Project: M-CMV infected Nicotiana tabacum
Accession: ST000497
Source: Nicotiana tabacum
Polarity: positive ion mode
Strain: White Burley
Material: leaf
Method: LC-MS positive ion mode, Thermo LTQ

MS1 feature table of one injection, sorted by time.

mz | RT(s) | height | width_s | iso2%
179.0 | 1 | 4.8e4 | 2 | -
282.1 | 1 | 3.0e4 | 2 | -
296.8 | 1 | 2.8e4 | 2 | -
281.2 | 1 | 2.8e4 | 2 | -
295.9 | 1 | 1.8e4 | 2 | -
364.9 | 1 | 1.2e4 | 1 | -
267.1 | 1 | 1.1e4 | 2 | -
365.4 | 31 | 1.0e4 | 2 | -
462.1 | 31 | 2.5e4 | 2 | -
447.1 | 31 | 2.1e4 | 2 | -
560.9 | 31 | 2.0e4 | 3 | -
403.1 | 31 | 1.8e4 | 3 | -
548.5 | 31 | 1.7e4 | 6 | -
432.2 | 31 | 1.4e4 | 4 | -
287.0 | 31 | 1.3e4 | 27 | -
724.1 | 31 | 1.3e4 | 3 | -
449.4 | 31 | 1.3e4 | 2 | -
274.1 | 31 | 1.2e4 | 5 | -
741.9 | 31 | 1.1e4 | 3 | -
742.8 | 31 | 1.0e4 | 4 | -
238.5 | 31 | 2.3e4 | 3 | -
350.0 | 31 | 2.2e4 | 3 | -
430.4 | 31 | 2.1e4 | 4 | -
677.6 | 31 | 2.0e4 | 6 | -
839.7 | 31 | 1.6e4 | 3 | -
478.1 | 31 | 1.6e4 | 6 | -
748.0 | 31 | 1.6e4 | 3 | -
674.1 | 31 | 1.5e4 | 6 | -
469.1 | 31 | 1.5e4 | 2 | -
995.2 | 31 | 1.5e4 | 4 | -
473.5 | 31 | 1.3e4 | 3 | -
479.5 | 31 | 1.0e4 | 4 | -
351.1 | 31 | 9.9e3 | 3 | -
451.7 | 31 | 9.8e3 | 4 | -
426.3 | 31 | 9.8e3 | 2 | -
347.2 | 32 | 3.2e4 | 4 | -
491.9 | 32 | 2.4e4 | 6 | -
605.2 | 32 | 2.1e4 | 3 | -
794.4 | 32 | 1.9e4 | 2 | -
483.8 | 32 | 1.9e4 | 4 | -
267.0 | 32 | 1.8e4 | 5 | -
438.4 | 32 | 1.8e4 | 6 | -
785.1 | 32 | 1.6e4 | 4 | -
306.0 | 32 | 1.6e4 | 6 | -
776.8 | 32 | 1.5e4 | 4 | -
446.0 | 32 | 1.4e4 | 5 | -
555.5 | 32 | 1.4e4 | 2 | -
512.5 | 32 | 1.3e4 | 4 | -
682.4 | 32 | 1.3e4 | 3 | -
290.0 | 32 | 1.3e4 | 4 | -
792.1 | 32 | 1.1e4 | 4 | -
756.2 | 32 | 1.1e4 | 4 | -
424.0 | 32 | 9.9e3 | 4 | -
222.9 | 32 | 4.3e4 | 5 | -
482.9 | 32 | 3.0e4 | 3 | -
379.6 | 32 | 2.9e4 | 2 | -
192.0 | 32 | 2.5e4 | 5 | -
513.8 | 32 | 2.2e4 | 3 | -
268.1 | 32 | 2.1e4 | 1 | -
416.9 | 32 | 2.1e4 | 9 | -
392.4 | 32 | 2.1e4 | 3 | -
302.7 | 32 | 2.1e4 | 5 | -
611.4 | 32 | 2.1e4 | 2 | -
489.3 | 32 | 2.0e4 | 5 | -
642.8 | 32 | 2.0e4 | 7 | -
298.0 | 32 | 1.9e4 | 3 | -
525.0 | 32 | 1.9e4 | 2 | -
655.8 | 32 | 1.9e4 | 5 | -
690.0 | 32 | 1.9e4 | 9 | -
437.9 | 32 | 1.8e4 | 4 | -
275.0 | 32 | 1.8e4 | 5 | -
468.3 | 32 | 1.7e4 | 4 | -
546.1 | 32 | 1.6e4 | 4 | -
350.6 | 32 | 1.6e4 | 8 | -
287.9 | 32 | 1.6e4 | 3 | -
587.9 | 32 | 1.5e4 | 9 | -
551.4 | 32 | 1.5e4 | 3 | -
712.3 | 32 | 1.5e4 | 3 | -
451.0 | 32 | 1.5e4 | 3 | -
733.7 | 32 | 1.4e4 | 8 | -
654.6 | 32 | 1.4e4 | 4 | -
452.6 | 32 | 1.3e4 | 4 | -
619.7 | 32 | 1.2e4 | 2 | -
414.0 | 32 | 1.0e4 | 3 | -
617.0 | 32 | 1.0e4 | 6 | -
348.3 | 33 | 5.9e4 | 6 | -
574.1 | 33 | 5.0e4 | 2 | -
476.1 | 33 | 3.9e4 | 7 | -
363.6 | 33 | 3.8e4 | 7 | -
573.1 | 33 | 3.5e4 | 6 | -
162.4 | 33 | 3.4e4 | 4 | -
408.8 | 33 | 2.8e4 | 3 | -
540.8 | 33 | 2.7e4 | 5 | -
490.1 | 33 | 2.7e4 | 6 | -
639.2 | 33 | 2.6e4 | 3 | -
445.1 | 33 | 2.5e4 | 4 | -
502.7 | 33 | 2.5e4 | 4 | -
529.0 | 33 | 2.5e4 | 3 | -
488.2 | 33 | 2.4e4 | 3 | -
266.1 | 33 | 2.3e4 | 4 | -
